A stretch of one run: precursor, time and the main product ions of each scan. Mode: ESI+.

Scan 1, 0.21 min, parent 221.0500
(108.964, 14%) | (126.973, 31%) | (127.974, 10%) | (134.999, 22%) | (144.984, 34%) | (154.968, 15%) | (162.995, 100%) | (163.996, 23%) | (164.993, 33%) | (172.979, 15%) | (190.989, 39%) | (192.988, 15%) | (200.974, 11%) | (218.984, 29%)

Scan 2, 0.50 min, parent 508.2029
(103.056, 4%) | (107.050, 1%) | (120.081, 100%) | (121.085, 12%) | (131.049, 4%) | (145.049, 2%) | (149.060, 7%) | (163.060, 4%) | (166.087, 81%) | (167.090, 9%) | (261.029, 1%) | (269.125, 2%) | (365.106, 1%) | (399.236, 1%)

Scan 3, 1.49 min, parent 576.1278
(105.035, 14%) | (192.034, 24%) | (210.044, 42%) | (218.012, 25%) | (228.055, 23%) | (236.023, 49%) | (254.034, 100%) | (272.044, 27%) | (327.101, 23%) | (345.114, 20%) | (397.071, 43%) | (398.074, 12%) | (415.081, 90%) | (416.086, 17%)

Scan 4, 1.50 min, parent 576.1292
(105.034, 18%) | (174.024, 12%) | (192.034, 29%) | (210.044, 36%) | (218.013, 19%) | (228.056, 22%) | (236.023, 60%) | (254.034, 100%) | (272.045, 18%) | (327.102, 26%) | (345.113, 23%) | (397.070, 40%) | (415.082, 71%) | (416.087, 12%)

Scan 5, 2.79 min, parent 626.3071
(101.072, 5%) | (241.083, 7%) | (243.108, 4%) | (367.243, 5%) | (369.142, 6%) | (384.272, 22%) | (385.273, 5%) | (478.992, 4%) | (512.334, 6%) | (541.007, 12%) | (559.017, 6%) | (622.027, 6%) | (623.032, 100%) | (624.033, 29%)

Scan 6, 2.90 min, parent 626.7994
(175.121, 16%) | (213.089, 10%) | (241.082, 11%) | (368.229, 7%) | (369.143, 11%) | (385.254, 38%) | (386.256, 10%) | (483.184, 7%) | (513.314, 23%) | (542.017, 10%) | (611.242, 7%) | (623.029, 57%) | (624.034, 100%) | (625.037, 16%)

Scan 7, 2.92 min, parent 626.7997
(175.120, 10%) | (241.079, 6%) | (369.142, 8%) | (385.255, 19%) | (415.979, 5%) | (478.984, 6%) | (513.323, 6%) | (540.010, 7%) | (541.004, 9%) | (542.013, 5%) | (560.023, 6%) | (623.032, 53%) | (624.035, 100%) | (625.029, 7%)

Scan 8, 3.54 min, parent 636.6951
(156.077, 29%) | (198.021, 9%) | (286.093, 7%) | (311.082, 51%) | (312.085, 7%) | (313.077, 8%) | (318.065, 17%) | (353.091, 76%) | (354.093, 12%) | (355.090, 6%) | (473.134, 100%) | (474.135, 28%) | (475.137, 13%) | (635.187, 25%)

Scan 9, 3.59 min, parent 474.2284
(99.045, 9%) | (108.045, 6%) | (115.038, 11%) | (123.116, 14%) | (156.076, 18%) | (159.026, 8%) | (203.051, 20%) | (216.122, 34%) | (220.080, 8%) | (260.109, 100%) | (261.110, 9%) | (311.076, 15%) | (353.095, 6%) | (474.224, 16%)

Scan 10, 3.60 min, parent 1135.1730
(126.054, 14%) | (167.036, 11%) | (186.077, 13%) | (197.045, 12%) | (204.087, 31%) | (215.054, 8%) | (243.150, 10%) | (256.085, 8%) | (274.092, 100%) | (275.098, 12%) | (277.116, 8%) | (292.101, 54%) | (365.102, 9%) | (366.142, 12%)

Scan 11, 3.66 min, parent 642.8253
(70.067, 6%) | (127.088, 5%) | (155.082, 19%) | (205.082, 8%) | (241.131, 4%) | (269.126, 3%) | (284.124, 3%) | (302.135, 100%) | (303.138, 15%) | (399.235, 3%) | (401.204, 3%) | (528.279, 8%) | (629.325, 5%) | (640.293, 4%)

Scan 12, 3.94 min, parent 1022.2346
(158.095, 20%) | (183.150, 28%) | (186.089, 55%) | (187.092, 15%) | (204.086, 9%) | (211.146, 16%) | (257.164, 15%) | (268.133, 9%) | (274.095, 13%) | (285.157, 100%) | (286.157, 12%) | (312.192, 30%) | (395.233, 14%) | (951.451, 10%)

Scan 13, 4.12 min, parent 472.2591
(86.098, 68%) | (132.102, 18%) | (183.113, 72%) | (201.125, 100%) | (202.126, 18%) | (211.108, 15%) | (216.097, 16%) | (226.080, 21%) | (228.136, 35%) | (229.119, 50%) | (244.093, 41%) | (324.192, 16%) | (357.176, 16%) | (358.136, 19%)

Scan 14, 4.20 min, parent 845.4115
(70.067, 9%) | (183.150, 100%) | (184.154, 10%) | (188.071, 15%) | (205.097, 17%) | (211.145, 57%) | (212.148, 7%) | (268.165, 11%) | (318.183, 17%) | (415.234, 62%) | (416.237, 15%) | (743.366, 10%) | (743.868, 7%) | (845.411, 81%)

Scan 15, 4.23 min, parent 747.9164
(115.087, 10%) | (143.117, 13%) | (175.120, 12%) | (198.125, 13%) | (226.119, 46%) | (355.160, 41%) | (454.231, 16%) | (654.357, 18%) | (654.854, 12%) | (655.357, 8%) | (662.864, 100%) | (663.365, 98%) | (663.868, 31%) | (747.911, 8%)

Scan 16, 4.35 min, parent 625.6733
(120.082, 6%) | (183.113, 10%) | (201.124, 28%) | (229.118, 10%) | (244.092, 6%) | (435.273, 5%) | (455.987, 5%) | (477.988, 8%) | (540.008, 18%) | (541.007, 10%) | (558.019, 6%) | (622.029, 100%) | (623.032, 78%) | (624.035, 12%)

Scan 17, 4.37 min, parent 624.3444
(201.124, 2%) | (239.069, 1%) | (331.954, 1%) | (393.971, 2%) | (413.977, 1%) | (415.973, 1%) | (455.988, 2%) | (475.992, 2%) | (477.990, 4%) | (540.006, 10%) | (541.007, 2%) | (558.016, 4%) | (622.029, 100%)

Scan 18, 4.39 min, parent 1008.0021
(183.150, 25%) | (205.098, 4%) | (211.144, 31%) | (212.103, 15%) | (318.182, 7%) | (325.189, 20%) | (415.235, 56%) | (416.238, 12%) | (422.239, 5%) | (535.326, 7%) | (546.275, 7%) | (905.453, 8%) | (951.463, 7%) | (1008.002, 100%)

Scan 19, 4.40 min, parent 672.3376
(129.104, 7%) | (144.081, 8%) | (146.060, 17%) | (159.093, 21%) | (183.150, 29%) | (184.109, 7%) | (188.071, 100%) | (189.076, 14%) | (205.098, 32%) | (211.145, 14%) | (212.103, 25%) | (318.181, 7%) | (325.186, 15%) | (415.230, 7%)

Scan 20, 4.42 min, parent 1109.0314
(183.150, 25%) | (211.145, 30%) | (212.103, 53%) | (318.182, 11%) | (415.235, 100%) | (416.237, 25%) | (422.239, 12%) | (527.247, 10%) | (845.413, 13%) | (845.915, 12%) | (950.958, 35%) | (951.457, 31%) | (951.962, 15%) | (1109.032, 48%)

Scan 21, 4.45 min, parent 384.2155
(86.098, 8%) | (104.108, 20%) | (109.102, 1%) | (125.000, 17%) | (127.111, 2%) | (143.012, 1%) | (166.063, 2%) | (184.074, 100%) | (185.077, 4%) | (186.081, 1%) | (201.148, 11%) | (258.110, 1%) | (366.204, 3%) | (384.215, 5%)

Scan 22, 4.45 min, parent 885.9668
(70.068, 8%) | (84.082, 9%) | (86.098, 7%) | (129.103, 13%) | (183.150, 46%) | (203.140, 15%) | (211.144, 44%) | (258.110, 28%) | (284.123, 12%) | (300.192, 100%) | (301.195, 18%) | (499.253, 8%) | (577.317, 8%) | (812.430, 8%)

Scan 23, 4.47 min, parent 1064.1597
(183.149, 32%) | (211.146, 42%) | (212.104, 49%) | (284.124, 60%) | (300.193, 48%) | (397.206, 33%) | (402.247, 36%) | (415.234, 90%) | (503.294, 66%) | (703.415, 32%) | (950.961, 49%) | (951.464, 54%) | (983.517, 100%) | (984.520, 57%)

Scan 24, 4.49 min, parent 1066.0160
(211.144, 35%) | (212.103, 46%) | (284.124, 77%) | (300.194, 35%) | (397.211, 33%) | (415.235, 64%) | (503.296, 65%) | (950.956, 30%) | (951.459, 32%) | (951.965, 29%) | (983.515, 100%) | (984.522, 63%) | (1064.159, 32%) | (1064.488, 33%)

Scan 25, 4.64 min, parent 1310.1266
(183.150, 11%) | (211.145, 14%) | (415.235, 61%) | (416.236, 14%) | (534.222, 15%) | (546.275, 9%) | (605.256, 30%) | (606.259, 10%) | (690.345, 18%) | (700.330, 7%) | (718.341, 49%) | (719.344, 17%) | (929.439, 9%) | (1310.125, 100%)

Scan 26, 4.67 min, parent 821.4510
(143.119, 11%) | (226.119, 46%) | (322.188, 13%) | (355.160, 50%) | (356.165, 10%) | (454.231, 23%) | (662.400, 10%) | (727.888, 16%) | (728.390, 13%) | (736.399, 100%) | (736.900, 92%) | (737.400, 44%) | (737.899, 12%) | (821.455, 14%)

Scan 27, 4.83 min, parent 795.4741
(129.103, 84%) | (136.076, 95%) | (169.135, 61%) | (183.151, 65%) | (197.129, 73%) | (199.107, 64%) | (217.134, 94%) | (227.103, 72%) | (244.166, 77%) | (245.130, 65%) | (280.167, 55%) | (326.171, 58%) | (340.160, 71%) | (795.474, 100%)

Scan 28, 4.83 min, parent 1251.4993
(197.129, 50%) | (296.197, 64%) | (308.197, 35%) | (340.163, 36%) | (395.266, 36%) | (409.247, 39%) | (453.249, 30%) | (537.302, 43%) | (638.352, 84%) | (762.084, 31%) | (1142.116, 74%) | (1142.616, 100%) | (1143.115, 67%) | (1143.619, 31%)

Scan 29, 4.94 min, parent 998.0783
(101.072, 22%) | (136.077, 26%) | (249.160, 35%) | (258.109, 47%) | (277.155, 25%) | (292.128, 18%) | (405.214, 71%) | (441.308, 34%) | (534.256, 60%) | (535.259, 19%) | (730.953, 19%) | (843.462, 19%) | (882.497, 19%) | (998.077, 100%)

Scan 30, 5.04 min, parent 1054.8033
(136.076, 72%) | (157.134, 39%) | (185.128, 39%) | (244.093, 50%) | (292.129, 50%) | (299.172, 58%) | (428.215, 100%) | (541.300, 35%) | (647.336, 36%) | (761.429, 36%) | (906.989, 39%) | (907.489, 45%) | (928.501, 48%) | (1042.546, 36%)

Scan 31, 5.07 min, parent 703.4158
(86.098, 50%) | (136.077, 100%) | (169.134, 30%) | (181.099, 38%) | (183.149, 26%) | (199.180, 66%) | (211.144, 27%) | (227.176, 86%) | (231.170, 65%) | (258.108, 38%) | (292.129, 69%) | (390.240, 21%) | (421.171, 43%) | (647.340, 41%)

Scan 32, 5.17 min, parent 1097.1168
(120.081, 24%) | (136.076, 100%) | (159.093, 22%) | (169.134, 15%) | (183.150, 22%) | (188.071, 21%) | (197.128, 19%) | (205.097, 14%) | (211.145, 33%) | (212.105, 20%) | (226.118, 16%) | (313.151, 21%) | (415.234, 41%) | (428.213, 20%)

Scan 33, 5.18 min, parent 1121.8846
(120.082, 71%) | (136.076, 95%) | (169.134, 84%) | (185.165, 63%) | (197.129, 95%) | (213.160, 59%) | (231.171, 71%) | (310.213, 100%) | (421.173, 57%) | (441.307, 78%) | (730.953, 81%) | (731.456, 72%) | (1008.548, 65%) | (1008.885, 57%)

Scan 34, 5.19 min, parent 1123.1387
(120.082, 67%) | (136.077, 87%) | (169.135, 100%) | (185.165, 60%) | (197.129, 95%) | (231.170, 68%) | (310.213, 99%) | (421.173, 58%) | (441.307, 95%) | (730.954, 95%) | (731.455, 92%) | (744.078, 60%) | (1008.548, 74%) | (1008.882, 59%)

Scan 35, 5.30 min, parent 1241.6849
(136.077, 75%) | (441.307, 99%) | (649.324, 83%) | (730.952, 96%) | (734.373, 91%) | (734.875, 68%) | (807.906, 91%) | (864.452, 97%) | (864.953, 85%) | (920.990, 73%) | (1131.074, 81%) | (1131.577, 90%) | (1151.691, 100%) | (1241.686, 69%)

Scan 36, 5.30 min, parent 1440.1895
(136.077, 37%) | (159.093, 29%) | (183.150, 22%) | (211.144, 30%) | (313.150, 16%) | (415.235, 100%) | (416.240, 23%) | (499.230, 14%) | (534.219, 16%) | (662.293, 18%) | (876.411, 13%) | (924.436, 13%) | (950.963, 25%) | (951.461, 21%)

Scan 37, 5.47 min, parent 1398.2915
(183.150, 15%) | (339.203, 26%) | (410.240, 19%) | (441.306, 28%) | (470.243, 16%) | (541.279, 34%) | (670.392, 16%) | (688.351, 28%) | (689.345, 14%) | (801.428, 29%) | (914.517, 22%) | (1077.583, 18%) | (1151.694, 15%) | (1398.293, 100%)

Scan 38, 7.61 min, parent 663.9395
(89.061, 40%) | (102.068, 9%) | (124.082, 10%) | (133.086, 100%) | (144.078, 21%) | (155.100, 13%) | (166.090, 32%) | (177.112, 40%) | (184.074, 40%) | (188.103, 14%) | (210.118, 9%) | (289.159, 12%) | (333.186, 32%) | (377.215, 19%)

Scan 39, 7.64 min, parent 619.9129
(89.061, 25%) | (133.085, 30%) | (144.077, 18%) | (166.091, 11%) | (177.113, 25%) | (331.952, 12%) | (333.188, 13%) | (393.968, 21%) | (413.978, 11%) | (455.990, 18%) | (475.994, 25%) | (477.989, 33%) | (540.006, 100%) | (558.017, 38%)

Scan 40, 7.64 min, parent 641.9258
(133.085, 100%) | (144.077, 75%) | (177.113, 90%) | (333.188, 80%) | (339.219, 49%) | (357.232, 61%) | (639.407, 54%)

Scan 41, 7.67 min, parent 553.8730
(89.061, 100%) | (102.068, 31%) | (124.081, 28%) | (133.086, 90%) | (144.076, 39%) | (155.099, 22%) | (166.090, 22%) | (177.113, 81%) | (221.140, 27%) | (289.163, 63%) | (333.186, 48%) | (375.202, 30%) | (377.214, 36%) | (551.361, 22%)

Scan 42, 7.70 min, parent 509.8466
(89.061, 48%) | (133.088, 100%) | (144.076, 26%) | (177.111, 24%) | (333.189, 42%) | (367.328, 21%) | (377.211, 34%) | (385.259, 21%) | (399.283, 21%) | (507.333, 20%)

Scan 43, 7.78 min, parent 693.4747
(184.075, 5%) | (693.476, 100%)

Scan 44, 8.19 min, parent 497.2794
(273.181, 8%) | (285.177, 7%) | (303.185, 14%) | (385.161, 5%) | (441.217, 24%) | (442.222, 6%) | (497.278, 100%)

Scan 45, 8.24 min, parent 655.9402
(89.061, 39%) | (133.086, 100%) | (144.077, 36%) | (177.112, 48%) | (188.104, 37%) | (221.143, 36%) | (333.185, 49%) | (365.110, 65%) | (377.212, 43%)

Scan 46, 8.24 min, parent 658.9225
(133.087, 8%) | (144.076, 4%) | (166.091, 6%) | (333.191, 6%) | (365.103, 4%) | (658.922, 100%)

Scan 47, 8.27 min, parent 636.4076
(184.071, 8%) | (636.407, 100%)

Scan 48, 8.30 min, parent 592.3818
(133.087, 5%) | (177.112, 4%) | (184.074, 44%) | (592.381, 100%)

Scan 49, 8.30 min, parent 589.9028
(166.090, 20%) | (184.076, 35%) | (367.250, 21%) | (587.546, 100%)

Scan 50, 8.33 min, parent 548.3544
(133.087, 3%) | (144.075, 3%) | (184.074, 5%) | (548.354, 100%)

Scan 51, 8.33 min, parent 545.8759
(133.087, 100%) | (144.080, 70%) | (177.111, 83%) | (333.184, 85%)

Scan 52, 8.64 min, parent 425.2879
(365.108, 12%) | (425.288, 100%)

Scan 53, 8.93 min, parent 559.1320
(223.063, 7%) | (225.045, 6%) | (227.044, 5%) | (285.014, 4%) | (287.007, 4%) | (299.059, 5%) | (300.063, 3%) | (301.059, 8%) | (355.067, 4%) | (357.069, 10%) | (358.069, 4%) | (559.132, 100%)

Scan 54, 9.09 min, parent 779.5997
(184.075, 6%) | (365.107, 23%) | (381.298, 19%) | (421.294, 100%) | (422.296, 36%) | (423.062, 3%) | (423.303, 5%)

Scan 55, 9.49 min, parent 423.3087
(365.104, 21%) | (423.308, 100%)

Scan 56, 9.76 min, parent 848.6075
(238.254, 10%) | (250.253, 100%) | (251.255, 18%) | (252.269, 5%) | (264.271, 9%) | (268.263, 13%) | (365.103, 8%) | (476.485, 7%) | (488.480, 14%) | (489.483, 6%) | (506.493, 64%) | (507.499, 32%) | (830.597, 11%) | (831.601, 7%)

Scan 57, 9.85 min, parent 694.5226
(184.072, 5%) | (365.104, 3%) | (694.523, 100%)

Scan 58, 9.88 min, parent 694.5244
(184.072, 24%) | (365.099, 5%) | (694.523, 100%)

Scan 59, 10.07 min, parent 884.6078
(365.107, 1%) | (884.607, 100%)

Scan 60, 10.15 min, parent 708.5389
(184.074, 6%) | (365.106, 9%) | (571.469, 4%) | (708.538, 100%)

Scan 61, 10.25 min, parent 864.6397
(256.265, 14%) | (266.283, 9%) | (284.294, 29%) | (285.296, 5%) | (302.305, 8%) | (365.110, 3%) | (504.516, 6%) | (505.527, 4%) | (522.524, 100%) | (523.529, 36%) | (524.531, 9%) | (540.536, 76%) | (541.536, 28%) | (542.535, 4%)

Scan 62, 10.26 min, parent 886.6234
(365.106, 6%) | (886.623, 100%)

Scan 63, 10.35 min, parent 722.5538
(365.107, 2%) | (722.555, 100%)

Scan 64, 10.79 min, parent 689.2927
(293.169, 4%) | (299.223, 10%) | (365.106, 4%) | (411.347, 7%) | (433.326, 3%) | (521.383, 100%) | (522.385, 32%) | (523.397, 7%) | (547.471, 9%)

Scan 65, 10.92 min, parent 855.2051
(285.009, 3%) | (299.064, 4%) | (355.072, 4%) | (356.065, 4%) | (357.066, 4%) | (365.103, 2%) | (372.099, 2%) | (373.103, 2%) | (430.090, 2%) | (533.424, 2%) | (855.207, 100%)

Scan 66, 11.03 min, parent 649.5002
(293.211, 5%) | (321.248, 8%) | (323.258, 5%) | (355.283, 8%) | (365.107, 18%) | (475.336, 10%) | (505.376, 5%) | (531.401, 5%) | (533.410, 6%) | (646.471, 7%) | (647.369, 13%) | (647.487, 87%) | (649.503, 100%)

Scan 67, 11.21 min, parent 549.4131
(109.101, 6%) | (155.145, 5%) | (271.194, 7%) | (299.224, 6%) | (321.202, 6%) | (327.249, 6%) | (356.287, 5%) | (365.108, 8%) | (411.346, 10%) | (439.378, 12%) | (549.412, 100%)

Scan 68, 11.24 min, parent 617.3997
(127.114, 7%) | (299.219, 9%) | (321.202, 6%) | (365.105, 14%) | (377.270, 6%) | (439.377, 10%) | (440.387, 8%) | (461.362, 7%) | (540.003, 15%) | (549.416, 100%) | (550.414, 29%) | (551.429, 6%) | (560.501, 10%) | (615.565, 7%)

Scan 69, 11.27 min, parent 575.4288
(127.113, 5%) | (152.966, 3%) | (271.189, 18%) | (293.170, 5%) | (409.327, 6%) | (410.341, 4%) | (431.306, 5%) | (465.402, 9%) | (466.397, 5%) | (487.378, 6%) | (575.428, 100%)

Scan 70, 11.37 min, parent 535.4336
(257.208, 6%) | (264.269, 23%) | (282.279, 7%) | (313.278, 8%) | (365.102, 24%) | (366.110, 11%) | (535.432, 100%)

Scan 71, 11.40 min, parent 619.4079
(80.950, 27%) | (365.105, 34%) | (366.109, 19%) | (393.972, 22%) | (413.979, 19%) | (415.974, 18%) | (455.987, 17%) | (477.990, 35%) | (540.006, 76%) | (558.011, 29%) | (561.451, 100%) | (562.458, 34%) | (616.586, 24%)

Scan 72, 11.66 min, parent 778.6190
(87.978, 4%) | (295.896, 3%) | (778.616, 100%)

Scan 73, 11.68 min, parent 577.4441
(87.979, 5%) | (95.086, 5%) | (152.965, 7%) | (173.990, 8%) | (327.254, 10%) | (349.236, 7%) | (365.108, 7%) | (383.319, 6%) | (405.303, 6%) | (411.346, 5%) | (439.378, 16%) | (461.353, 6%) | (575.470, 7%) | (577.442, 100%)

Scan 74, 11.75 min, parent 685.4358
(685.436, 100%)

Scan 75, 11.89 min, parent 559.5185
(195.972, 5%) | (215.997, 3%) | (295.898, 3%) | (365.105, 19%) | (559.516, 100%)

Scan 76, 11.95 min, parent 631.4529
(90.979, 4%) | (285.249, 3%) | (560.525, 4%) | (563.463, 100%) | (564.467, 38%) | (565.470, 12%) | (629.477, 7%) | (629.564, 3%)

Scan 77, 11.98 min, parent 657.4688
(285.252, 4%) | (339.297, 4%) | (355.280, 6%) | (356.289, 4%) | (545.457, 7%) | (589.480, 100%) | (590.487, 46%) | (591.495, 6%) | (655.487, 25%)

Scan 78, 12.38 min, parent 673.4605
(327.252, 6%) | (365.107, 5%) | (495.440, 9%) | (603.505, 12%) | (605.477, 100%) | (606.476, 45%) | (607.485, 8%)

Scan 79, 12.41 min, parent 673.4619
(327.249, 4%) | (355.286, 3%) | (383.324, 4%) | (495.437, 12%) | (496.441, 4%) | (517.424, 5%) | (518.431, 6%) | (605.414, 4%) | (605.477, 100%) | (606.480, 37%) | (607.483, 8%)

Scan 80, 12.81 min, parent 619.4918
(135.003, 28%) | (152.968, 36%) | (173.997, 36%) | (195.975, 27%) | (295.898, 38%) | (413.976, 33%) | (415.973, 41%) | (477.990, 50%) | (540.009, 91%) | (558.018, 48%) | (617.508, 53%) | (619.489, 100%)

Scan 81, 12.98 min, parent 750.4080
(215.998, 5%) | (365.110, 5%) | (709.380, 100%) | (710.385, 55%) | (711.382, 50%) | (712.384, 23%) | (713.382, 3%)

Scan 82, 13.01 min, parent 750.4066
(295.892, 4%) | (317.877, 4%) | (365.104, 7%) | (709.381, 100%) | (710.385, 53%) | (711.378, 50%) | (712.381, 15%)

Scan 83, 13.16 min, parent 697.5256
(146.981, 20%) | (158.966, 15%) | (200.954, 7%) | (216.925, 7%) | (226.953, 65%) | (362.928, 5%) | (474.468, 10%) | (514.461, 100%) | (515.465, 40%) | (516.471, 10%) | (638.453, 76%) | (639.458, 40%) | (640.467, 7%) | (697.525, 58%)

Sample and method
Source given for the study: food metagenome
Acquired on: maXis
Extract: ethanol
Material: food and beverage
Method: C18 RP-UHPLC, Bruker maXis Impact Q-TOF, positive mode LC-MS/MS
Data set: Global Foodomics dataset 3500
